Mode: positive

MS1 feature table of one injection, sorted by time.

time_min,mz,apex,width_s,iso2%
16.27,588.517,3.8e1,6,-
16.27,686.611,3.6e1,10,-
16.27,637.599,3.1e1,9,-
16.27,555.545,2.4e1,4,-
16.27,712.600,1.6e1,3,-
16.28,644.569,4.7e1,11,-
16.28,513.496,1.6e1,7,-
16.29,598.575,2.9e1,5,-
16.29,471.302,2.4e1,8,-
16.29,703.649,2.2e1,5,-
16.29,514.497,1.6e1,4,-
16.30,616.535,6.1e1,9,-
16.30,658.572,4.5e1,5,-
16.30,563.489,3.4e1,4,-
16.30,702.634,3.1e1,3,-
16.30,665.633,3.0e1,3,-
16.30,337.313,2.1e1,5,-
16.30,705.643,2.0e1,3,-
16.30,635.578,5.1e1,8,-
16.30,540.524,4.5e1,5,-
16.30,589.508,3.1e1,4,-
16.30,744.678,1.4e1,7,-
16.31,642.544,4.7e1,7,-
16.31,623.589,4.6e1,8,-
16.31,522.471,4.3e1,5,-
16.31,556.546,2.8e1,5,-
16.31,549.490,2.6e1,5,-
16.31,145.957,1.5e1,8,-
16.32,540.508,5.2e1,7,-
16.32,551.499,3.9e1,4,-
16.32,704.649,3.5e1,8,-
16.32,661.609,3.2e1,8,-
16.32,103.960,2.2e1,8,-
16.32,511.467,1.6e1,6,-
16.32,685.607,1.4e1,5,-
16.33,624.581,5.3e1,2,-
16.33,548.470,4.4e1,6,-
16.33,508.452,4.1e1,6,-
16.33,617.530,3.8e1,9,-
16.33,925.574,3.2e1,5,-
16.33,684.593,3.0e1,8,-
16.33,726.649,2.1e1,4,-
16.33,397.282,1.8e1,5,-
16.33,717.637,1.5e1,6,-
16.33,699.572,1.5e1,5,-
16.33,695.669,1.3e1,5,-
16.34,538.495,7.0e1,21,-
16.34,652.613,5.1e1,5,-
16.34,646.569,5.0e1,4,-
16.34,660.602,4.0e1,7,-
16.34,184.987,3.4e1,7,-
16.34,718.651,3.1e1,9,-
16.34,182.964,2.3e1,5,-
16.34,732.668,2.1e1,5,-
16.34,603.373,1.3e1,6,-
16.35,564.509,7.8e1,21,-
16.35,618.552,6.9e1,14,-
16.35,688.623,3.8e1,5,-
16.35,535.455,2.9e1,4,-
16.35,570.559,2.7e1,6,-
16.35,669.559,2.3e1,5,-
16.35,186.144,1.8e1,4,-
16.35,136.023,1.8e1,11,-
16.35,588.504,5.2e1,18,-
16.35,690.632,4.6e1,18,-
16.35,581.552,4.2e1,3,-
16.35,881.536,4.1e1,3,-
16.35,273.161,3.3e1,5,-
16.35,756.670,1.5e1,6,-
16.36,553.510,4.3e1,16,-
16.36,569.538,3.6e1,6,-
16.36,629.527,3.0e1,3,-
16.36,170.101,1.9e1,6,-
16.37,596.573,6.6e1,10,-
16.37,595.552,5.6e1,5,-
16.37,649.596,5.2e1,8,-
16.37,562.501,5.1e1,5,-
16.37,534.464,3.9e1,12,-
16.37,510.468,3.7e1,6,-
16.37,653.623,2.5e1,14,-
16.37,494.427,2.5e1,10,-
16.37,516.423,1.3e1,3,-
16.38,610.576,6.5e1,4,-
16.38,616.531,5.2e1,13,-
16.38,631.549,3.6e1,11,-
16.38,427.279,2.7e1,8,-
16.39,591.523,4.9e1,10,-
16.39,609.564,4.8e1,7,-
16.39,535.462,2.6e1,7,-
16.39,496.465,2.2e1,3,-
16.39,543.542,1.4e1,5,-
16.40,568.533,8.0e1,4,-
16.40,837.521,5.0e1,4,-
16.40,630.558,4.3e1,5,-
16.40,586.491,2.5e1,7,-
16.40,585.457,2.4e1,5,-
16.40,527.513,1.4e1,5,-
16.41,550.495,5.4e1,2,-
16.41,678.619,5.0e1,7,-
16.41,146.984,3.6e1,49,-
